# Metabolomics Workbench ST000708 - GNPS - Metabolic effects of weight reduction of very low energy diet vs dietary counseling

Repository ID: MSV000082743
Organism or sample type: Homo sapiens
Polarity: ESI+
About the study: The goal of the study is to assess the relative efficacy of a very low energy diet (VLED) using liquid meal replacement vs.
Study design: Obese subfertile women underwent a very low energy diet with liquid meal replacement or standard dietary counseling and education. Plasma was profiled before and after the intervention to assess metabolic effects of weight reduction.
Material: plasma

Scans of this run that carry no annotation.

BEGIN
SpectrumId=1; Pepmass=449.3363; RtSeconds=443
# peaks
> 59.0630 / 455
> 350.3312 / 14
> 449.3411 / 1000
END

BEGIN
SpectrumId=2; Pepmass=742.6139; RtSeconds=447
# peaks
> 184.0722 / 560
> 308.3293 / 49
> 321.3128 / 55
> 337.2732 / 1000
> 365.3020 / 82
> 378.2805 / 46
> 406.3088 / 628
> 460.2953 / 79
> 469.3452 / 52
> 469.3635 / 40
> 480.3408 / 46
> 551.4907 / 52
> 551.5093 / 78
> 583.5480 / 91
> 587.5475 / 60
> 601.5175 / 79
> 601.5483 / 259
> 627.5310 / 80
> 707.5667 / 85
> 707.5950 / 73
> 724.5736 / 33
END

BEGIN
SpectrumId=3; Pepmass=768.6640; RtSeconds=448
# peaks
> 157.0854 / 35
> 184.0729 / 34
> 213.1109 / 277
> 265.2524 / 22
> 313.2706 / 15
> 403.3290 / 16
> 469.3522 / 663
> 477.3593 / 232
> 495.3675 / 1000
> 577.5181 / 785
> 613.5560 / 14
> 627.5369 / 255
> 709.5082 / 15
> 733.5983 / 806
> 751.6111 / 108
> 766.1713 / 18
END

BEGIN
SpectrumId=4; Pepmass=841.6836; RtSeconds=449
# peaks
> 184.0725 / 106
> 185.0751 / 25
> 363.2899 / 215
> 392.2935 / 176
> 486.3009 / 30
> 486.3233 / 16
> 545.4556 / 47
> 559.4199 / 28
> 561.4506 / 82
> 587.4609 / 42
> 589.4930 / 92
> 613.5561 / 140
> 656.5547 / 85
> 656.5816 / 78
> 736.5780 / 30
> 752.2024 / 20
> 754.5732 / 1000
> 781.4966 / 17
> 781.5173 / 45
> 788.6233 / 16
> 824.6182 / 21
> 824.6646 / 21
END

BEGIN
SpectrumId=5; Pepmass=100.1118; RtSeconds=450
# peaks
> 53.0430 / 29
> 55.0573 / 1000
> 58.0345 / 16
> 58.0681 / 52
> 83.0863 / 768
> 100.1138 / 802
END

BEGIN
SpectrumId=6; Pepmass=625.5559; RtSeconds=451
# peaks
> 59.0616 / 214
> 59.0735 / 85
> 565.3976 / 262
> 625.5471 / 1000
END

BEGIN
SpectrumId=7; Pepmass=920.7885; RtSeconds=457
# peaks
> 293.2039 / 86
> 573.4846 / 84
> 575.5086 / 249
> 589.4793 / 235
> 591.4882 / 179
> 592.4973 / 90
> 593.5059 / 162
> 603.4584 / 96
> 605.4739 / 453
> 606.4780 / 72
> 607.4829 / 94
> 617.5110 / 97
> 629.4737 / 516
> 631.4818 / 108
> 631.5085 / 84
> 647.4839 / 275
> 649.4810 / 75
> 785.6234 / 71
> 803.6597 / 122
> 813.6795 / 106
> 835.6470 / 102
> 835.6798 / 79
> 867.6939 / 203
> 867.7345 / 109
> 885.7148 / 1000
> 885.7548 / 109
> 902.7465 / 129
> 903.7264 / 184
END

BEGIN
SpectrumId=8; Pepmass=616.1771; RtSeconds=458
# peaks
> 498.1382 / 8
> 498.1600 / 16
> 557.1632 / 115
> 614.2061 / 7
> 616.1771 / 1000
END

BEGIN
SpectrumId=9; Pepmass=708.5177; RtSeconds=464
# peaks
> 88.1153 / 127
> 89.1104 / 127
> 147.0853 / 87
> 413.2546 / 37
> 439.2088 / 38
> 495.2550 / 120
> 495.2710 / 237
> 551.3250 / 103
> 551.3421 / 85
> 607.3775 / 219
> 607.4020 / 266
> 663.4290 / 348
> 663.4597 / 1000
END

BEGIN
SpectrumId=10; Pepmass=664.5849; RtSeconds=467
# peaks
> 177.0921 / 41
> 195.0987 / 29
> 195.1230 / 36
> 205.0755 / 35
> 237.1096 / 126
> 377.2715 / 50
> 439.2114 / 58
> 440.2167 / 92
> 475.3857 / 49
> 489.3984 / 121
> 490.3968 / 217
> 495.2701 / 110
> 496.2570 / 198
> 517.4613 / 59
> 551.3393 / 30
> 552.3318 / 238
> 565.5515 / 101
> 565.5823 / 31
> 573.4506 / 70
> 607.3932 / 36
> 607.4205 / 32
> 608.3739 / 86
> 608.3969 / 192
> 629.5105 / 33
> 629.5448 / 90
> 647.4361 / 41
> 647.5471 / 87
> 664.5768 / 1000
END

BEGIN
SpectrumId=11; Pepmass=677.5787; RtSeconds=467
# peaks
> 59.0652 / 126
> 557.1685 / 63
> 558.1701 / 47
> 579.5306 / 480
> 616.1872 / 182
> 617.1820 / 1000
> 617.2233 / 66
> 677.5838 / 988
END

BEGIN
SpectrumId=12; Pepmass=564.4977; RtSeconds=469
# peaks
> 57.0713 / 20
> 83.0876 / 12
> 133.1001 / 41
> 137.0616 / 16
> 165.1237 / 22
> 165.1360 / 11
> 174.9821 / 29
> 192.9900 / 31
> 221.1143 / 55
> 231.1668 / 45
> 249.1814 / 42
> 249.2021 / 14
> 277.1836 / 37
> 295.1846 / 23
> 361.1766 / 59
> 361.1929 / 110
> 463.4013 / 19
> 463.4122 / 32
> 519.4781 / 949
> 529.4503 / 34
> 529.4651 / 51
> 529.4759 / 10
> 547.3503 / 10
> 547.3804 / 318
> 547.4382 / 35
> 547.4621 / 424
> 547.5502 / 10
> 564.5020 / 1000
END

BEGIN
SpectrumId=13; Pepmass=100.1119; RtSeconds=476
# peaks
> 53.0437 / 65
> 55.0571 / 1000
> 55.0850 / 13
> 58.0394 / 29
> 58.0702 / 61
> 58.0828 / 15
> 59.0544 / 42
> 83.0864 / 842
> 100.1140 / 985
END

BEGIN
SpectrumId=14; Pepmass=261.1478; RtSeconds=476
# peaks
> 54.9844 / 82
> 54.9949 / 82
> 98.9758 / 1000
> 99.0002 / 83
> 99.9790 / 479
> 119.0851 / 30
> 140.0029 / 246
> 141.0070 / 263
> 141.0380 / 230
> 158.9943 / 314
> 159.0353 / 482
> 159.9989 / 158
> 160.0365 / 473
> 200.0603 / 313
> 201.0447 / 39
> 201.0658 / 314
END

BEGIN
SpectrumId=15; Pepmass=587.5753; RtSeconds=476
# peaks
> 240.2419 / 12
> 285.2401 / 23
> 286.2451 / 31
> 313.2741 / 254
> 314.2774 / 329
> 341.3035 / 26
> 342.3051 / 46
> 550.7549 / 13
> 551.5026 / 17
> 552.5080 / 1000
> 570.4485 / 22
> 570.5189 / 48
END

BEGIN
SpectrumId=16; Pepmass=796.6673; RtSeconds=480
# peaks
> 157.0831 / 9
> 184.0735 / 14
> 213.1123 / 41
> 313.2644 / 6
> 339.2905 / 25
> 361.2788 / 10
> 469.3431 / 9
> 477.3452 / 23
> 477.3647 / 34
> 495.3669 / 183
> 495.4211 / 8
> 497.3486 / 9
> 497.3813 / 122
> 505.3838 / 23
> 523.3865 / 53
> 523.4083 / 10
> 551.5088 / 8
> 577.5060 / 12
> 579.4631 / 8
> 605.5506 / 181
> 655.5637 / 21
> 655.5883 / 12
> 745.5152 / 15
> 747.4954 / 9
> 761.6278 / 165
> 779.5934 / 27
> 779.6452 / 22
> 796.6639 / 1000
END

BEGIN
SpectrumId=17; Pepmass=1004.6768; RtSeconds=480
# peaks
> 306.2795 / 110
> 313.2856 / 56
> 393.2938 / 99
> 550.3132 / 216
> 578.5141 / 76
> 601.4897 / 97
> 601.5278 / 161
> 613.5713 / 273
> 617.5277 / 78
> 892.5424 / 24
> 941.5066 / 24
> 941.7361 / 73
> 944.4235 / 24
> 944.4755 / 73
> 944.5927 / 81
> 969.7726 / 123
> 969.8034 / 123
> 986.6577 / 50
> 986.7042 / 25
> 987.7419 / 149
> 987.7774 / 74
> 1004.6773 / 1000
END

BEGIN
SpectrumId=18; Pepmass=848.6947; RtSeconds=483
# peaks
> 521.4517 / 39
> 547.3597 / 22
> 547.3984 / 36
> 548.3980 / 70
> 548.4261 / 27
> 549.4038 / 122
> 549.4292 / 11
> 549.4901 / 22
> 550.4996 / 13
> 575.4199 / 63
> 575.4438 / 14
> 575.4760 / 18
> 577.4551 / 41
> 577.5331 / 27
> 603.4899 / 14
> 603.5258 / 19
> 604.5237 / 14
> 604.5446 / 23
> 605.5253 / 33
> 605.5461 / 19
> 707.5977 / 40
> 744.4611 / 39
> 831.6308 / 11
> 831.6606 / 11
> 831.6714 / 16
> 831.6895 / 25
> 846.0485 / 22
> 848.6892 / 1000
END

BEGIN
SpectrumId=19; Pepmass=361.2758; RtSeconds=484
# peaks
> 67.0615 / 29
> 98.9863 / 52
> 131.0836 / 60
> 147.1242 / 21
> 163.0779 / 268
> 164.0779 / 22
> 203.1821 / 50
> 240.9878 / 544
> 269.2383 / 86
> 344.1507 / 32
> 361.2728 / 1000
END

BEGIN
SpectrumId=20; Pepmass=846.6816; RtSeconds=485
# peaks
> 209.1177 / 18
> 547.4006 / 356
> 573.4119 / 11
> 575.4261 / 8
> 575.4903 / 6
> 603.5359 / 179
> 618.5037 / 5
> 661.6136 / 80
> 705.5807 / 6
> 742.4993 / 7
> 759.5669 / 10
> 811.6577 / 7
> 828.6965 / 9
> 829.6471 / 5
> 829.6722 / 10
> 846.6742 / 1000
END

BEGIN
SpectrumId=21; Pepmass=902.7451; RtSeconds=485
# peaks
> 184.0715 / 31
> 279.2287 / 28
> 339.2886 / 21
> 353.2691 / 22
> 575.5140 / 25
> 589.4821 / 446
> 591.4929 / 13
> 603.4631 / 315
> 617.4833 / 18
> 617.5133 / 230
> 629.4785 / 43
> 631.4922 / 165
> 815.6895 / 36
> 815.7252 / 17
> 867.7117 / 19
> 867.7301 / 15
> 884.7332 / 13
> 885.7244 / 1000
> 885.7906 / 32
END

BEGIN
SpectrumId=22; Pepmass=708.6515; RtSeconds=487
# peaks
> 88.1126 / 1000
> 89.1198 / 42
> 100.1184 / 11
> 184.0702 / 30
> 184.0855 / 30
> 495.2736 / 50
> 603.6138 / 109
> 607.3855 / 55
> 648.5209 / 57
> 663.4541 / 215
> 691.4604 / 205
> 708.6509 / 639
END

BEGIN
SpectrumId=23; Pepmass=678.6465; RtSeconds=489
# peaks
> 88.1155 / 70
> 197.0821 / 46
> 263.2340 / 42
> 280.2576 / 22
> 379.2806 / 95
> 381.2939 / 163
> 381.3200 / 57
> 383.3296 / 13
> 489.3847 / 14
> 573.4734 / 102
> 576.5085 / 16
> 580.5348 / 110
> 601.5157 / 208
> 601.5787 / 16
> 618.1627 / 16
> 618.1867 / 141
> 643.5565 / 33
> 660.6261 / 243
> 678.6439 / 1000
END

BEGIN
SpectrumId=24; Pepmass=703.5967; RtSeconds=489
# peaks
> 59.0617 / 68
> 59.0677 / 49
> 59.0752 / 35
> 184.0787 / 82
> 303.2082 / 70
> 703.6048 / 1000
END

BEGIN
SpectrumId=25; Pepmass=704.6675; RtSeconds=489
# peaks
> 59.0624 / 147
> 121.1207 / 21
> 628.6272 / 32
> 704.6646 / 1000
END

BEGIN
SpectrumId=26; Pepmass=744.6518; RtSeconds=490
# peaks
> 83.0857 / 20
> 100.1111 / 162
> 184.0742 / 178
> 185.0750 / 15
> 343.1849 / 30
> 428.3177 / 56
> 498.3869 / 12
> 600.5026 / 40
> 603.5323 / 665
> 629.5416 / 34
> 643.5175 / 97
> 643.5421 / 21
> 691.4870 / 72
> 709.5128 / 44
> 744.6417 / 1000
END

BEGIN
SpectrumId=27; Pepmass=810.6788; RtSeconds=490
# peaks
> 184.0771 / 55
> 227.1290 / 281
> 341.3062 / 67
> 421.3387 / 74
> 491.3741 / 314
> 509.3854 / 863
> 509.4151 / 41
> 511.3963 / 824
> 537.3807 / 288
> 537.4031 / 42
> 577.5175 / 192
> 605.5442 / 335
> 605.5672 / 371
> 625.5381 / 45
> 630.6247 / 45
> 669.5918 / 149
> 669.6166 / 494
> 669.6336 / 400
> 751.5305 / 223
> 775.6472 / 1000
> 793.6501 / 51
> 793.6766 / 216
> 793.6918 / 76
END

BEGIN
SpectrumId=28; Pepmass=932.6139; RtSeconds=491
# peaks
> 219.1741 / 21
> 577.5020 / 17
> 601.5229 / 266
> 601.5593 / 31
> 615.4998 / 377
> 617.5175 / 628
> 619.5215 / 21
> 632.5070 / 41
> 815.6890 / 48
> 820.4870 / 28
> 873.8612 / 25
> 879.7687 / 21
> 880.6774 / 37
> 883.7020 / 33
> 897.6720 / 21
> 897.7555 / 1000
> 914.7181 / 50
> 915.7265 / 25
> 915.7636 / 35
> 932.6157 / 87
END

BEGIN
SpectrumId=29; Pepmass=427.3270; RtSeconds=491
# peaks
> 86.0998 / 29
> 118.9126 / 15
> 136.9322 / 16
> 139.1118 / 11
> 162.9468 / 172
> 185.1154 / 67
> 185.1343 / 43
> 222.0272 / 69
> 264.2648 / 167
> 315.1519 / 32
> 344.9738 / 33
> 367.2241 / 43
> 418.3245 / 281
> 418.8329 / 18
> 427.3262 / 1000
END

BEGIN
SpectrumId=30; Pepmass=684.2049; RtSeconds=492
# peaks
> 73.0482 / 5
> 207.0319 / 21
> 221.0846 / 39
> 221.0970 / 7
> 266.9973 / 38
> 281.0477 / 48
> 281.0733 / 14
> 295.1031 / 11
> 340.9928 / 7
> 341.0213 / 128
> 355.0700 / 137
> 400.9795 / 25
> 401.0055 / 11
> 413.2593 / 5
> 429.0888 / 255
> 489.0515 / 5
> 563.0618 / 9
> 616.1595 / 9
> 638.1315 / 26
> 638.1644 / 21
> 682.0152 / 10
> 684.2036 / 1000
END

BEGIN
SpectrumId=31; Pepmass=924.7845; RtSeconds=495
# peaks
> 467.3734 / 69
> 468.3828 / 18
> 491.3777 / 18
> 493.3899 / 162
> 494.3945 / 24
> 495.3997 / 16
> 507.4026 / 30
> 524.4016 / 11
> 533.4211 / 81
> 550.4160 / 17
> 551.4285 / 12
> 577.5199 / 200
> 578.5257 / 44
> 579.5258 / 41
> 589.4844 / 38
> 593.5154 / 12
> 607.4902 / 34
> 615.4999 / 77
> 632.5005 / 17
> 633.5058 / 73
> 651.4877 / 16
> 747.6178 / 47
> 749.6312 / 23
> 789.6600 / 35
> 871.7386 / 152
> 889.7481 / 106
> 907.7501 / 41
> 924.7823 / 1000
END

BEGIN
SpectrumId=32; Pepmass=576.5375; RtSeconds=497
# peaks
> 57.0721 / 43
> 95.0956 / 28
> 102.1304 / 132
> 133.0861 / 66
> 147.0780 / 52
> 177.1098 / 76
> 221.1357 / 85
> 233.1929 / 87
> 265.1695 / 93
> 277.2185 / 190
> 438.8257 / 30
> 447.2598 / 30
> 559.3825 / 1000
> 559.5281 / 169
END

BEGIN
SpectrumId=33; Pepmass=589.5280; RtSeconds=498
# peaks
> 59.0645 / 411
> 109.1007 / 34
> 149.1522 / 78
> 277.2133 / 53
> 314.2312 / 114
> 314.2574 / 85
> 370.3628 / 51
> 427.3077 / 66
> 589.5298 / 1000
END

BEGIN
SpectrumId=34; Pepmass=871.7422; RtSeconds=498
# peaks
> 184.0715 / 22
> 279.2354 / 66
> 337.2715 / 26
> 353.2713 / 83
> 573.5062 / 31
> 575.5032 / 509
> 577.5336 / 29
> 587.4636 / 35
> 587.4773 / 35
> 589.4030 / 37
> 589.4800 / 95
> 591.4985 / 834
> 599.5067 / 24
> 613.5288 / 21
> 615.4960 / 1000
> 617.5081 / 34
> 617.5304 / 34
> 619.5312 / 26
> 811.5281 / 21
> 836.7136 / 30
> 853.7188 / 107
> 868.9143 / 25
END

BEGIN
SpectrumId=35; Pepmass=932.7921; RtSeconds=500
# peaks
> 279.2284 / 16
> 353.2627 / 11
> 587.4696 / 17
> 591.5480 / 9
> 597.4717 / 11
> 601.5189 / 219
> 615.4965 / 404
> 617.5139 / 437
> 618.5143 / 37
> 619.5291 / 48
> 631.4893 / 35
> 632.4943 / 11
> 632.5124 / 17
> 633.4839 / 43
> 635.5182 / 8
> 797.6434 / 9
> 869.6985 / 10
> 872.5734 / 11
> 879.7433 / 27
> 887.7349 / 11
> 897.7533 / 785
> 914.7233 / 9
> 915.7554 / 140
> 932.7824 / 1000
END

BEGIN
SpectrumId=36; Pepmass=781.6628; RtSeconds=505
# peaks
> 59.0627 / 20
> 468.4216 / 14
> 481.3900 / 82
> 482.3731 / 17
> 482.3927 / 54
> 484.3808 / 17
> 507.3646 / 14
> 507.4085 / 64
> 508.3712 / 21
> 508.4079 / 115
> 536.4334 / 14
> 564.4772 / 22
> 577.5311 / 34
> 578.5297 / 94
> 592.4974 / 14
> 598.4837 / 16
> 619.5206 / 15
> 620.5302 / 20
> 661.5268 / 13
> 696.5661 / 59
> 721.5321 / 24
> 721.5730 / 19
> 722.5075 / 41
> 746.6273 / 23
> 746.6586 / 18
> 764.6566 / 44
> 779.2050 / 22
> 781.6726 / 1000
END

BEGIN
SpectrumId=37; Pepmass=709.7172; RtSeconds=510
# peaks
> 59.0703 / 8
> 88.1125 / 273
> 264.2726 / 83
> 604.6029 / 152
> 604.6353 / 49
> 622.6038 / 32
> 632.6911 / 7
> 650.1599 / 7
> 709.7163 / 1000
END

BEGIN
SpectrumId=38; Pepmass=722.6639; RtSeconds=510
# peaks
> 59.0649 / 8
> 100.1131 / 149
> 264.2654 / 37
> 264.2849 / 49
> 265.2687 / 25
> 321.2015 / 14
> 322.2237 / 54
> 323.2312 / 86
> 353.2908 / 9
> 451.2191 / 21
> 586.5801 / 37
> 587.5827 / 282
> 604.5892 / 12
> 604.6083 / 37
> 605.5588 / 49
> 605.6031 / 570
> 607.5514 / 12
> 607.5729 / 256
> 607.6064 / 19
> 623.5912 / 63
> 623.6194 / 100
> 662.5092 / 166
> 679.4903 / 39
> 705.5671 / 13
> 722.6659 / 1000
END

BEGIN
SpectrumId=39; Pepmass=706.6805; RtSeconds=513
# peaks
> 59.0611 / 49
> 59.0672 / 21
> 308.2944 / 18
> 322.2998 / 22
> 409.3336 / 103
> 411.3589 / 25
> 435.3506 / 69
> 463.3810 / 53
> 489.3880 / 81
> 491.3909 / 18
> 491.4370 / 18
> 517.4215 / 80
> 517.4545 / 15
> 519.4217 / 31
> 519.4498 / 64
> 545.4524 / 32
> 547.4503 / 19
> 573.4935 / 16
> 607.4977 / 20
> 607.6182 / 33
> 629.5209 / 70
> 629.5556 / 26
> 630.6284 / 29
> 647.5392 / 16
> 648.5974 / 21
> 688.6530 / 16
> 689.5829 / 43
> 706.6791 / 1000
END

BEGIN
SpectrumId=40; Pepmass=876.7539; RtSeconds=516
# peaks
> 88.1125 / 33
> 275.2003 / 32
> 293.2126 / 272
> 547.4705 / 15
> 549.4877 / 814
> 551.4965 / 20
> 577.4465 / 577
> 577.5228 / 22
> 585.4418 / 32
> 587.4691 / 14
> 603.4631 / 1000
> 603.5436 / 20
> 605.4774 / 580
> 617.5198 / 14
> 631.4951 / 630
> 841.6963 / 132
> 858.7388 / 20
> 859.7065 / 481
> 873.9414 / 22
END

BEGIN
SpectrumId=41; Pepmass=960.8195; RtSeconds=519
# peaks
> 100.1147 / 8
> 102.1265 / 9
> 601.5145 / 24
> 601.5560 / 9
> 603.5412 / 7
> 603.5897 / 7
> 615.4857 / 24
> 615.5181 / 9
> 617.5151 / 66
> 617.5713 / 7
> 643.5203 / 9
> 645.5475 / 29
> 661.4890 / 8
> 885.7229 / 9
> 897.7470 / 18
> 897.7802 / 18
> 900.6298 / 16
> 900.7124 / 7
> 902.7448 / 44
> 902.7687 / 15
> 907.7493 / 7
> 911.7294 / 39
> 914.7623 / 11
> 925.7882 / 111
> 943.7193 / 16
> 943.7744 / 9
> 943.8063 / 14
> 960.8076 / 1000
END

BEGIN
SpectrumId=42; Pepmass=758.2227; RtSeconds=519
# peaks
> 147.0657 / 18
> 184.0716 / 22
> 207.0330 / 17
> 221.0835 / 26
> 267.0024 / 7
> 281.0507 / 167
> 295.1048 / 11
> 326.9714 / 14
> 341.0199 / 81
> 355.0697 / 45
> 400.9820 / 5
> 415.0374 / 48
> 429.0909 / 87
> 475.0030 / 10
> 503.1106 / 126
> 741.1880 / 14
> 758.2234 / 1000
END

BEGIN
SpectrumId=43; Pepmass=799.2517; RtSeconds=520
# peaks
> 59.0627 / 89
> 149.0191 / 30
> 150.0253 / 14
> 391.2832 / 81
> 392.2868 / 85
> 571.4509 / 35
> 661.1382 / 23
> 693.1368 / 23
> 736.1148 / 24
> 743.4490 / 32
> 791.1013 / 74
> 799.2526 / 1000
END

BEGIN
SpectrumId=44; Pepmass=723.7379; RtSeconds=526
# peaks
> 59.0633 / 26
> 88.1120 / 308
> 107.0886 / 14
> 370.3475 / 77
> 467.3563 / 14
> 495.2736 / 44
> 548.4631 / 31
> 551.3293 / 31
> 582.5451 / 48
> 591.3604 / 49
> 599.9584 / 16
> 607.3951 / 131
> 608.5645 / 214
> 618.6208 / 127
> 618.6633 / 50
> 625.5162 / 350
> 636.6302 / 50
> 663.4521 / 280
> 706.4858 / 177
> 706.5275 / 100
> 723.7281 / 1000
END

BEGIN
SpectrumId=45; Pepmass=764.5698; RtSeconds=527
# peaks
> 88.1137 / 8
> 100.1143 / 14
> 102.1278 / 42
> 413.2659 / 20
> 491.3658 / 9
> 507.3580 / 6
> 559.5030 / 7
> 579.5381 / 390
> 616.1813 / 28
> 617.1798 / 90
> 705.4985 / 26
> 746.4852 / 8
> 747.6185 / 12
> 747.6563 / 19
> 764.5677 / 1000
END

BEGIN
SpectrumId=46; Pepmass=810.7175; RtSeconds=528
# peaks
> 184.0700 / 18
> 235.2004 / 27
> 263.2405 / 23
> 467.3620 / 36
> 493.4280 / 31
> 495.3894 / 17
> 495.4431 / 527
> 509.4399 / 30
> 511.3907 / 29
> 511.4130 / 23
> 517.7804 / 19
> 519.4408 / 392
> 521.4635 / 47
> 523.4721 / 494
> 537.4155 / 77
> 537.4542 / 23
> 547.4756 / 285
> 549.4863 / 28
> 551.5079 / 64
> 564.4786 / 24
> 565.4527 / 22
> 575.4984 / 122
> 577.5237 / 52
> 593.5171 / 20
> 775.6827 / 165
> 792.7164 / 19
> 793.6707 / 32
> 810.7116 / 1000
END

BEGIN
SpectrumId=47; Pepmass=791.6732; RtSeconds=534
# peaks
> 100.1124 / 27
> 155.1095 / 13
> 169.1608 / 7
> 183.1365 / 20
> 223.2061 / 11
> 251.2000 / 12
> 251.2396 / 22
> 279.2336 / 22
> 285.2368 / 12
> 297.2519 / 10
> 313.2667 / 9
> 495.4400 / 155
> 507.3799 / 8
> 507.4176 / 10
> 509.3679 / 8
> 523.4726 / 91
> 535.4349 / 535
> 551.5085 / 21
> 563.4677 / 419
> 591.5021 / 236
> 605.5453 / 13
> 606.5576 / 54
> 606.5994 / 9
> 773.5616 / 8
> 773.6656 / 10
> 774.6384 / 9
> 789.1276 / 9
> 791.6804 / 1000
END

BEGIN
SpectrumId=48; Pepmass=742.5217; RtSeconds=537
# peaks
> 184.0744 / 319
> 263.2322 / 12
> 287.2466 / 13
> 341.3144 / 18
> 502.3253 / 17
> 599.4568 / 12
> 599.5046 / 1000
> 599.5601 / 30
> 600.4773 / 12
> 600.5045 / 82
> 600.5335 / 37
> 601.5096 / 24
> 601.5407 / 27
> 627.5341 / 112
END

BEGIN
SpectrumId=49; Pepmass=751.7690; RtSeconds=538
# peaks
> 88.1119 / 62
> 89.1133 / 22
> 102.1291 / 180
> 264.2711 / 168
> 265.2728 / 125
> 266.2767 / 37
> 359.2654 / 27
> 361.2826 / 23
> 362.2759 / 32
> 387.2863 / 21
> 478.3646 / 125
> 494.3891 / 32
> 599.4868 / 27
> 599.5058 / 44
> 616.6396 / 45
> 632.6298 / 158
> 632.6621 / 106
> 632.7183 / 36
> 633.6204 / 18
> 633.6464 / 217
> 634.6470 / 687
> 650.6338 / 55
> 650.6706 / 74
> 651.6187 / 62
> 652.6612 / 129
> 716.6029 / 29
> 734.6411 / 20
> 751.7668 / 1000
END

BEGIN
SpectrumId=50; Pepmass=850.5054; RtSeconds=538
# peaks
> 523.4709 / 33
> 533.4614 / 55
> 535.4706 / 63
> 545.4672 / 27
> 547.4618 / 30
> 549.4836 / 34
> 551.4315 / 59
> 551.4514 / 23
> 553.2317 / 23
> 559.4756 / 79
> 561.4682 / 20
> 563.5118 / 42
> 573.4891 / 104
> 577.4208 / 36
> 577.4638 / 19
> 577.5060 / 17
> 587.5045 / 44
> 599.5031 / 1000
> 601.5058 / 17
> 603.5507 / 45
> 605.4753 / 30
> 790.4721 / 23
> 797.7267 / 28
> 799.6251 / 40
> 815.7170 / 544
> 833.4807 / 170
> 833.6901 / 71
> 850.4965 / 178
END

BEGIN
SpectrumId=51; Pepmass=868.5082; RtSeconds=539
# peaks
> 234.9735 / 17
> 337.2724 / 29
> 551.5035 / 11
> 589.2585 / 13
> 595.4982 / 21
> 599.5046 / 1000
> 599.5752 / 13
> 791.5479 / 26
> 833.4764 / 17
> 851.4835 / 548
> 860.2078 / 11
> 865.9423 / 11
> 868.5035 / 88
END
